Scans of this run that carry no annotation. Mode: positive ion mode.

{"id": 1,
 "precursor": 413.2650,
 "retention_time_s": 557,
 "mass": [413.2632,411.3841,411.3281,410.3801,399.2181,365.3689,357.2178,356.2244,349.1724,303.1486,302.1502,301.1412,276.1935,276.1014,246.1233,241.1649,231.1709,209.0803,199.1156,189.1605,189.1221,189.0168],
 "height": [69,7,5,6,7,6,8,8,6,6,11,100,8,5,9,6,9,8,5,9,7,67]}

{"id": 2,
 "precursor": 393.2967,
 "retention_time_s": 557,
 "mass": [393.3011,390.3580,350.3246,340.3177,299.9408,282.1805,281.3436,281.2040,281.1712,233.2244,227.1597,221.2210,219.9842,219.2130,209.1354,199.0238,185.0815],
 "height": [100,11,9,6,8,12,10,9,31,9,12,11,9,15,13,7,11]}

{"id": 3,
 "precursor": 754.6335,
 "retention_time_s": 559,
 "mass": [393.2957,365.3608,364.3560],
 "height": [19,22,100]}

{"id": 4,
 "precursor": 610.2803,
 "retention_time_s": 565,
 "mass": [610.2791,443.2925,356.1145,296.2086,295.2048,217.1576],
 "height": [15,7,12,23,100,7]}

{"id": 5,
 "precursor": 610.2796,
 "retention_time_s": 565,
 "mass": [610.2798,554.2204,443.2930,356.1115,296.2085,295.2043,281.1543,217.1575],
 "height": [16,4,6,12,20,100,5,5]}

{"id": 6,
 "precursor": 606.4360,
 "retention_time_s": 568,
 "mass": [606.4403,604.5728,589.4563,557.5199,465.3048,464.3036,435.2906,434.2901,431.3333,430.3214,418.2637,396.3801,363.7947,322.1646,306.2646,277.1619,276.1555,272.2204,258.1486,230.1526,217.1231,188.1420],
 "height": [13,12,18,10,14,100,11,42,31,64,10,13,10,43,10,15,21,9,11,12,10,14]}

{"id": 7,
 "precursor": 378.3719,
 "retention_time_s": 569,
 "mass": [378.3690,358.2472,350.3390,342.2202,324.3168,308.2860,297.2995,296.2888,279.2680,271.9833,266.9571,262.2614,254.2570,240.0535,209.1880,207.1077,205.1036,179.1765,177.1554,172.9152,170.1023,167.9931],
 "height": [100,8,6,7,8,9,10,15,5,8,8,9,6,5,10,7,6,7,7,6,10,12]}

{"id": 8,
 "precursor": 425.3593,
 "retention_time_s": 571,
 "mass": [425.3586,423.4685,423.3828,393.0874,371.2455,370.2540,356.2286,355.2237,315.2009,314.1878,310.2040,300.1703,299.1623,273.9543,262.0783,243.1025,241.9530,241.1964,233.0629,220.1243,191.1691,191.1406],
 "height": [100,7,9,4,3,11,4,16,6,44,3,7,13,3,5,3,3,3,4,3,4,3]}

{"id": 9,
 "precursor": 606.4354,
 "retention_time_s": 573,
 "mass": [606.4332,589.4551,464.3095,434.2881,430.3175,417.2823,416.2832,388.2890,323.1640,322.1649,304.1516,276.1588,216.1385],
 "height": [8,8,5,21,4,5,4,6,18,100,29,28,5]}

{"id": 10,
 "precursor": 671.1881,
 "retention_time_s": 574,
 "mass": [668.5629,506.2026,505.2013,504.2003,399.2628,385.3132,356.1122,314.0681,295.2096],
 "height": [5,15,38,100,5,5,10,5,4]}

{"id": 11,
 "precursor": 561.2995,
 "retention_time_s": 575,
 "mass": [559.4428,559.4050,446.2875,396.3098,396.2461,395.3173,394.3111,377.1873,360.3207,327.3354,312.2298,310.3105,309.3209,299.3037,296.2176,295.2077,282.2776,281.2966,278.1974,247.2061,207.2041,177.1587],
 "height": [6,10,6,11,6,16,59,8,20,11,8,83,7,7,23,100,100,11,5,43,5,7]}

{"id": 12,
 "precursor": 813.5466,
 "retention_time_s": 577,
 "mass": [813.5443,811.6149,810.7089,781.5040,761.7837,665.3613,651.4188,617.2090,595.3145,582.3166,573.3980,563.5003,552.8339,450.8007,313.1640,300.2820,282.2723,264.1045,227.0997,219.1759,215.1392,211.1505],
 "height": [100,6,4,5,4,4,4,4,4,4,4,6,4,4,4,4,4,4,4,4,4,5]}

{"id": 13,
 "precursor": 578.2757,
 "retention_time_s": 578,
 "mass": [576.5500,575.5098,524.2108,523.2167,522.2121,466.1536,364.1951,357.1152,356.2412,356.1115,317.0886,316.0845,310.1478,301.0557,300.1766,300.0541,299.1647,253.1643,237.1021,208.1398,207.1369,189.1245],
 "height": [7,7,8,38,83,16,4,9,5,55,8,6,4,4,4,9,26,4,4,13,100,4]}

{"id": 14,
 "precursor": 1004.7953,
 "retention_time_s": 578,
 "mass": [1004.7983,310.2820,309.2774],
 "height": [5,20,100]}

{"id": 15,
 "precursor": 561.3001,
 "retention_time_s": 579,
 "mass": [559.5098,395.3113,394.3701,394.3141,361.3293,360.3284,327.3351,312.2361,311.3040,310.3060,299.2982,297.2128,296.2110,295.2079,287.1907,282.2769,261.2180,243.2085,197.1344,195.0911,193.0999,182.1021],
 "height": [5,25,9,71,6,5,5,9,5,21,7,10,21,100,5,34,7,9,15,6,13,5]}

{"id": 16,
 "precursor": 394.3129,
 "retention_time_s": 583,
 "mass": [392.3860,392.3190,392.2831,377.0737,346.3651,322.3116,311.3069,310.3087,310.2061,306.9946,294.2845,293.2775,276.2784,275.2707,269.1471,265.1365,251.2332,249.2521,239.0614,233.0833,224.1945,181.1529],
 "height": [100,6,5,5,8,5,8,7,5,7,16,5,5,5,6,8,5,7,10,6,8,6]}

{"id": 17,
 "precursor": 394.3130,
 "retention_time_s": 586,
 "mass": [392.4816,392.3872,374.2702,322.3135,313.1402,311.3200,310.3149,296.2938,275.2738,269.2958,268.2726,226.2173,217.1589,212.2005,209.1917,199.9609,191.1829,184.1704,182.1521,169.9885,168.9927,168.0059],
 "height": [7,100,7,6,9,12,18,6,23,7,9,6,7,6,6,7,13,7,7,9,6,10]}

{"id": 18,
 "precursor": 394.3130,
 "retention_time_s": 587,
 "mass": [392.3896,392.2076,312.2341,311.3150,310.3081,287.2189,277.2883,275.2718,268.2925,267.2832,266.2807,266.2451,254.2540,233.2299,228.0234,223.2008,212.1956,210.1900,199.9644,195.1723,184.2057,179.1751],
 "height": [100,20,7,8,50,5,8,14,7,6,5,5,5,5,5,7,6,10,12,9,6,8]}

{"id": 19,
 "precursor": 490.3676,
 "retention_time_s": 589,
 "mass": [490.3678,488.4187,459.2565,427.2449,418.4108,408.2867,393.3887,390.1693,363.1619,362.1589,320.1405,319.2985,318.7950,305.1916,303.2283,295.2034,262.1416,253.0402,209.0789,193.1024,182.0718,175.0476],
 "height": [100,3,2,2,3,13,2,4,3,2,11,2,4,3,4,2,2,2,2,3,3,2]}

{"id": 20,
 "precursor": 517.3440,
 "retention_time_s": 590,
 "mass": [515.3593,444.4313,419.2291,365.1819,364.1759,363.1723,308.1125,307.1469,307.1075,252.2358,252.0499,251.0460],
 "height": [7,5,6,6,12,100,8,5,59,5,5,45]}

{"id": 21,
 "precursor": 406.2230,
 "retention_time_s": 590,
 "mass": [406.2230,404.2954,403.4286,403.3696,366.3687,346.2703,326.3355,323.2125,322.2147,306.1853,295.3273,295.1716,245.1208,239.1163,212.1391,210.1815,205.0470,191.1835,184.0356,169.9959,168.0189,167.9917],
 "height": [12,100,9,6,8,7,8,8,26,7,9,11,16,9,10,7,9,8,9,11,13,29]}

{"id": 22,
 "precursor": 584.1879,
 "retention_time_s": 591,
 "mass": [581.4907,581.3979,566.4532,544.2552,502.2709,489.4547,485.3991,420.2092,419.2000,418.2025,417.2056,336.1246,335.1244,307.1421,283.2761,283.1917,282.1897,250.2157,247.1054,245.1084,196.1009,185.0959],
 "height": [10,8,30,7,8,6,6,7,15,28,100,20,52,13,7,9,27,8,8,39,7,14]}

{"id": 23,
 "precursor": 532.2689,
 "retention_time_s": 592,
 "mass": [532.2693,530.3411,525.3563,513.4078,512.4065,478.1927,477.2060,476.2039,343.2509,331.1914,326.2458,318.0905,317.0895,316.0798,294.1698,260.0282,253.0445,251.0451,246.1896,240.1417,239.1438,197.1197],
 "height": [100,58,12,10,15,11,21,49,15,11,9,11,22,24,10,16,12,23,11,16,37,12]}

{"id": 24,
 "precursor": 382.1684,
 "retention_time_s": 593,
 "mass": [380.3900,299.3121,298.3103,284.2952,201.9609,200.9671,199.9647,166.9863,165.9768],
 "height": [9,22,66,12,13,7,100,5,7]}

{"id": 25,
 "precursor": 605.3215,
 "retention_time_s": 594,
 "mass": [605.3191,603.4784,603.4470,567.4081,547.4485,490.3189,447.4351,438.2139,437.2036,436.3194,355.1070,299.1055,255.0582,234.1162,233.1212,232.1111,213.0129,211.1464,194.9281,181.0459,172.9704,170.9699],
 "height": [12,25,25,12,12,15,12,14,13,13,17,12,18,13,12,11,47,15,18,90,14,100]}

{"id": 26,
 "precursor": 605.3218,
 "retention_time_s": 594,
 "mass": [603.5366,603.4481,602.5660,602.4966,602.4312,355.1118,346.1922,337.2290,321.1902,297.2744,272.2382,257.2325,239.1434,213.0144,197.1206,194.9286,182.0453,181.0438,175.1455,171.9668,170.9695,167.9928],
 "height": [6,8,13,10,11,12,9,8,6,6,6,10,11,28,9,9,12,100,8,11,55,14]}

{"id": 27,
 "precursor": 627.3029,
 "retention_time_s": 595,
 "mass": [625.5360,625.4317,403.2550,387.3112,369.2996,364.1725,363.1744,355.0666,352.2845,351.2988,349.1526,333.2900,306.2810,289.1543,281.0768,279.0775,253.0737,216.9099,205.0600,194.9930,189.1657,177.1638],
 "height": [12,17,8,15,24,21,100,11,17,43,11,15,10,41,12,62,10,50,49,12,8,11]}

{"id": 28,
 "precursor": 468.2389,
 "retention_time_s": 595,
 "mass": [468.2343,413.1851,412.1749,386.2519,358.1218,357.1560,357.1173,356.1148,345.3610,311.2923,300.0531,273.2598,246.1999,245.1889,240.1542,231.1722,231.1371,228.1749,203.1760,203.1383,191.1499,189.1259],
 "height": [90,39,47,10,20,13,22,82,9,12,14,11,17,32,11,11,17,11,18,11,16,100]}

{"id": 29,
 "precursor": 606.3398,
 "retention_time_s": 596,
 "mass": [604.4135,603.5399,603.3975,521.3190,439.2054,400.1821,398.1424,397.1493,396.1469,383.1435,344.1069,320.1729,272.2336,230.1857,223.0321,221.1075,201.1622,181.0423,170.9681,169.9885,168.9949,167.9939],
 "height": [22,19,78,16,41,15,49,63,20,30,16,22,24,15,16,18,15,77,39,42,39,100]}

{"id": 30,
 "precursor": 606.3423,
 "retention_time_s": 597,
 "mass": [604.5727,604.4037,603.5244,603.3990,572.5761,520.3195,432.3084,396.1475,383.1436,342.0761,276.0540,272.2290,227.1784,222.0083,201.1657,197.1328,190.1738,185.1290,181.0456,169.9873,168.9880,167.9942],
 "height": [18,30,16,100,14,25,16,21,14,25,15,25,15,15,20,18,13,18,20,19,21,84]}

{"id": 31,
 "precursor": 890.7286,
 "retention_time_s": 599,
 "mass": [310.2799,309.2789,285.2717,284.2629,283.2620],
 "height": [21,94,6,19,100]}

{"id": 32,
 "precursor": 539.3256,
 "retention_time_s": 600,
 "mass": [539.3237,537.5810,537.5317,537.3678,536.5789,536.5240,536.3489,454.2801,373.1759,373.1061,372.3136,369.3109,293.0904,292.0968,291.0969,286.2322,282.2794,255.2052,221.0128,203.1792,196.1359,173.1319],
 "height": [100,7,7,14,9,6,14,15,39,5,5,5,6,5,45,8,10,6,5,7,5,5]}

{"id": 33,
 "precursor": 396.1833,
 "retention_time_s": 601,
 "mass": [394.3465,201.9605,200.9702,199.9646,166.9862],
 "height": [39,10,14,100,10]}

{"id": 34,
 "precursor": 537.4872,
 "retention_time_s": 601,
 "mass": [537.4842,518.3419,517.3374,476.4812,454.2810,423.3245,392.2061,391.2047,373.1789,370.3201,369.3127,368.2981,309.2755,291.0975,288.2313,287.2361,286.2256,282.2778,266.0650,265.0587,226.0569,187.1252],
 "height": [15,12,21,12,20,12,34,46,37,13,65,10,9,100,14,23,36,36,18,27,9,11]}

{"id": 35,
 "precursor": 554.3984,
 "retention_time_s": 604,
 "mass": [554.3992,551.6247,474.3204,473.3214,472.3176,327.2864,314.3213,314.2790,313.2710,310.3100,301.2971,300.2833,299.2554,297.2935,296.2950,284.2825,283.2808,282.2785,217.1548,217.0585,192.1431,191.1426],
 "height": [100,1,1,2,7,1,1,1,2,1,1,3,2,2,2,1,4,16,1,1,2,15]}

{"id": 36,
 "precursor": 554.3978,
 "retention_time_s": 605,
 "mass": [554.3976,551.6208,551.5017,551.3430,522.4774,472.3277,327.2825,314.2815,313.2727,301.2900,300.2865,300.2596,299.2555,296.2929,285.2509,283.2736,282.2781,273.1233,239.2373,218.1936,192.1450,191.1424],
 "height": [100,3,3,3,3,5,4,4,29,3,7,7,29,9,4,6,31,3,3,3,7,41]}

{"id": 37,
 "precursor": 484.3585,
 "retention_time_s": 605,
 "mass": [484.3539,482.5446,482.3558,464.3812,400.4192,310.3132,282.2693,272.2600,248.2015,246.0880,222.1183,221.1425,221.1136,220.1117,212.1464,207.1161,205.0868,203.1363,197.1346,191.0752,185.1135,175.1459],
 "height": [11,5,6,10,6,10,5,5,6,6,6,8,15,100,4,11,6,6,5,5,9,6]}

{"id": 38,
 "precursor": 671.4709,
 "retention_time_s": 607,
 "mass": [669.6547,655.5380,634.5762,575.5067,573.4604,550.5122,549.4794,507.2719,403.3114,399.3564,397.3275,395.3116,391.1582,386.3035,385.3056,368.2905,349.2793,330.1048,309.3234,267.2682,191.1370,185.0632],
 "height": [29,31,29,60,36,34,73,30,40,28,29,47,29,42,100,44,36,28,31,30,31,33]}

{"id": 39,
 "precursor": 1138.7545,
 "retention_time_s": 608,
 "mass": [902.4756,897.4722,877.0295,843.5432,843.4115,842.4177,841.4192,787.4847,786.3636,785.3576,732.4121,731.4130,731.3017,730.2946,729.2867,676.3630,675.3611,621.2880,619.2917,564.2391,563.2282,219.1775],
 "height": [16,27,17,23,19,24,35,18,49,84,72,79,26,28,82,38,41,20,100,19,41,21]}

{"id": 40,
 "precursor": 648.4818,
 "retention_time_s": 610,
 "mass": [646.6385,646.2527,549.4815,434.2856,407.2224,406.2240,397.3526,379.2315,378.2258,377.3174,369.3104,368.3970,352.2780,351.2981,351.1619,350.1550,322.1657,304.1523,287.1493,286.1455,237.2241,190.1193],
 "height": [26,45,14,32,13,37,14,35,57,16,63,17,18,67,15,13,47,73,13,100,19,54]}

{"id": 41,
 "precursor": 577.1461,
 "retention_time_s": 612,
 "mass": [577.1461,412.1570,411.1633,410.1600,382.1633,354.0981,261.1331,244.1792,243.1739,215.1784,188.1149,187.1119],
 "height": [9,11,31,100,10,18,8,7,26,7,8,35]}

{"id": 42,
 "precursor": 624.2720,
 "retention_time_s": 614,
 "mass": [624.2701,622.5347,622.0296,570.2121,569.2120,568.2106,540.0059,513.1476,512.1472,456.0932,418.2078,417.1998,380.0523,379.1432,369.3076,363.1340,362.1432,362.0522,361.1421,353.2903,345.1628,305.0778],
 "height": [100,5,7,12,23,65,5,6,27,5,7,11,5,5,4,5,7,5,27,4,4,6]}

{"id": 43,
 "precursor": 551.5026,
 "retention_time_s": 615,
 "mass": [551.4980,549.4881,548.5681,536.4789,535.4984,521.5519,461.4016,440.3234,416.3462,397.2900,395.8539,394.4015,391.2156,346.2629,328.1178,323.1604,293.2106,268.2047,267.0004,255.0191,205.1207,179.0488],
 "height": [100,13,13,13,16,12,13,30,11,12,16,14,12,11,13,15,12,17,11,12,17,13]}

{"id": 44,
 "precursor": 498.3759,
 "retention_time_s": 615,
 "mass": [496.5008,495.4646,459.2869,333.1630,330.1694,301.1836,287.2852,283.1766,282.2836,280.2363,268.2582,261.1591,241.1060,232.1342,223.1104,222.9691,209.1198,208.1167,207.1155,206.1310,183.0631,175.0144],
 "height": [11,13,9,7,8,7,7,7,7,10,8,7,17,7,10,7,7,14,100,8,12,11]}

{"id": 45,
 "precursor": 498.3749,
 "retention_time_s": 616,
 "mass": [498.3700,399.2794,297.1645,255.2577,254.2458,241.0980,240.2282,224.1112,222.1439,208.1218,207.1154,201.1600,176.1488],
 "height": [12,4,4,4,8,4,5,6,5,14,100,4,4]}

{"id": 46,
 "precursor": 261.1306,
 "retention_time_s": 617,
 "mass": [261.1301,250.8952,245.1434,242.1380,194.8756,189.1223],
 "height": [100,10,14,12,17,10]}

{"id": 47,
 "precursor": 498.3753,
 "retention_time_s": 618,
 "mass": [498.3769,495.4319,241.1001,239.0881,208.1182,207.1158],
 "height": [15,5,5,6,10,100]}

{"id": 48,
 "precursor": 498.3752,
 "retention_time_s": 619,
 "mass": [498.3732,496.4050,330.1809,241.1044,239.0938,223.1161,208.1213,207.1165],
 "height": [12,5,5,15,5,4,8,100]}

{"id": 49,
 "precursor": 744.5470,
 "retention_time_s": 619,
 "mass": [742.6376,742.5247,684.5167,630.4101,607.2661,605.5436,604.5308,603.5324,601.5240,525.8586,425.2740,408.9712,376.2446,323.2217,309.1457,308.1485,265.2509,253.1107,251.0909,213.0829,210.0737,194.9979],
 "height": [8,38,7,6,5,9,26,100,5,5,5,5,5,7,8,7,10,7,9,7,16,8]}

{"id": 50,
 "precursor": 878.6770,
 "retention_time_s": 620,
 "mass": [878.6784,876.2270,875.6089,874.0891,820.7554,818.8131,818.7310,817.7282,730.5315,708.6019,706.5005,681.5670,493.1843,404.3040,398.3684,312.2882,311.2834,310.2805,309.2770,305.2306,235.1459,177.1038],
 "height": [100,1,2,1,1,1,3,4,1,2,1,1,1,1,2,2,5,15,12,2,1,1]}

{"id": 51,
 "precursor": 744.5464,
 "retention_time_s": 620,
 "mass": [744.5367,742.5933,742.5169,688.5135,684.5140,666.5205,633.4163,632.4113,605.5300,604.5348,603.5300,600.5153,572.3970,339.2848,309.1496,308.1496,274.1782,271.1168,266.2540,251.0872,210.0716,195.0020],
 "height": [100,7,19,11,13,5,6,11,6,32,72,6,8,5,6,11,5,8,6,5,9,13]}

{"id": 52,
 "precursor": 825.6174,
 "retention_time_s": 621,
 "mass": [823.6544,822.6349,646.4963,622.3936,486.3549,478.1465,474.3107,473.2985,464.2995,370.1920,352.1747,339.1390,335.1695,334.1650,332.1533,323.1578,316.1558,306.1731,295.1118,288.1564,242.1567,195.1014],
 "height": [7,8,7,6,10,7,12,14,14,6,55,10,18,100,18,7,8,18,7,17,8,6]}

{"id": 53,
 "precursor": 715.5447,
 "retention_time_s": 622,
 "mass": [713.6086,713.4641,699.4735,695.6545,682.5544,671.4645,603.5283,578.5195,577.5146,575.4968,564.5016,563.5012,523.4756,356.0739,293.1556,269.2241,265.2455,239.2328,225.0900,199.0734,179.0807,177.1021],
 "height": [7,61,5,5,5,6,9,30,100,6,8,19,6,5,5,5,5,7,21,6,5,7]}

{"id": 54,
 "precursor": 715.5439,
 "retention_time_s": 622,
 "mass": [713.6059,713.4672,578.5271,577.5181,575.5034,564.5195,563.5059,523.4663,498.2805,497.2753,483.3035,430.3434,419.2387,364.1696,308.2969,273.2632,227.1033,225.0893,187.0710],
 "height": [8,37,20,100,13,5,5,6,6,15,4,7,4,8,14,5,6,13,9]}

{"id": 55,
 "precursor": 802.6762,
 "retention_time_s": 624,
 "mass": [310.2807,309.2778,284.2668,283.2623],
 "height": [9,76,17,100]}

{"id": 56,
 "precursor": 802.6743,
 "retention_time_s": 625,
 "mass": [800.0544,748.4838,685.5384,322.1133,310.2769,309.2781,287.2389,285.2611,284.2643,283.2619],
 "height": [4,5,9,5,23,94,5,4,25,100]}

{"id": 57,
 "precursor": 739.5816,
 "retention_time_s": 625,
 "mass": [737.5681,737.4728,697.4700,600.4913,599.5072,577.5168,551.5034,549.4833,368.3503,326.1596,309.1528,308.1483,306.1319,290.1393,289.1232,280.1555,272.1337,262.1420,251.0919,244.1319,234.1467,216.1360],
 "height": [7,100,5,7,5,8,6,6,5,5,17,74,5,11,6,6,6,21,17,8,10,6]}

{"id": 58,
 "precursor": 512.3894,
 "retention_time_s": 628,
 "mass": [512.3837,510.4953,510.4150,483.3573,470.3081,455.4645,447.4205,436.4694,416.3804,385.2205,371.0097,336.2790,292.2713,288.2634,286.1209,257.1479,243.2147,224.2036,208.1200,195.1523,191.1823,187.2155],
 "height": [100,31,10,10,15,13,14,10,12,12,12,10,13,18,19,10,18,17,12,12,13,14]}

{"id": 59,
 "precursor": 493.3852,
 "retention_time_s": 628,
 "mass": [493.3828,491.5207,382.2660,381.2585,274.1321,269.1339],
 "height": [64,5,22,100,4,20]}

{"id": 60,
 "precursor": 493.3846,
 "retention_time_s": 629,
 "mass": [493.3861,491.3609,490.5030,490.4006,484.8949,478.4357,408.2792,389.1920,383.2562,382.2565,381.2621,329.2584,306.1299,293.2789,270.1446,269.1746,269.1335,267.1351,233.1574,218.1284,199.1496],
 "height": [55,5,4,6,6,6,5,5,10,12,100,6,5,4,7,6,22,4,5,5,5]}

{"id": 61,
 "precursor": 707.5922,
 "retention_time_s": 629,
 "mass": [707.5948,705.5692,704.5612,703.5756,693.4832,692.4897,691.4841,689.4692,566.3516,565.5099,565.3401,564.5082,563.5010,453.2204,429.3286,412.3217,411.3656,411.3230,394.3016,393.3072,375.2994,365.3144],
 "height": [41,21,37,9,7,15,32,7,10,12,23,63,100,13,16,17,9,36,15,10,11,13]}

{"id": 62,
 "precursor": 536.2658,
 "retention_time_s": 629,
 "mass": [533.4954,533.4403,503.4708,393.2152,371.2873,370.2759,369.2809,335.2943,314.2274,313.2218,296.2114,295.2081,282.2756,280.2324,277.1921,268.2206,267.2080,254.0725,243.2160,211.1119,197.1324,175.1103],
 "height": [6,5,4,5,5,7,22,7,9,5,15,100,9,5,8,5,9,4,8,9,6,5]}

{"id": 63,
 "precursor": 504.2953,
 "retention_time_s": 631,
 "mass": [502.4814,488.4648,462.4286,456.2601,439.4060,414.3628,379.8226,358.3413,331.3052,324.3262,278.9956,265.2448,263.2393,220.2130,204.1383,195.1218,189.1613,182.1596,170.9904,170.1513,169.0007,167.9924],
 "height": [12,8,8,9,8,16,8,8,12,7,11,7,10,8,8,12,17,10,10,8,13,100]}

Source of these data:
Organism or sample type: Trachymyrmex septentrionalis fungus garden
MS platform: maXis
Method: C18 reversed phase, ESI, maXis Q-TOF
Extract: dichloromethane/methanol
Material: fungus garden
Project: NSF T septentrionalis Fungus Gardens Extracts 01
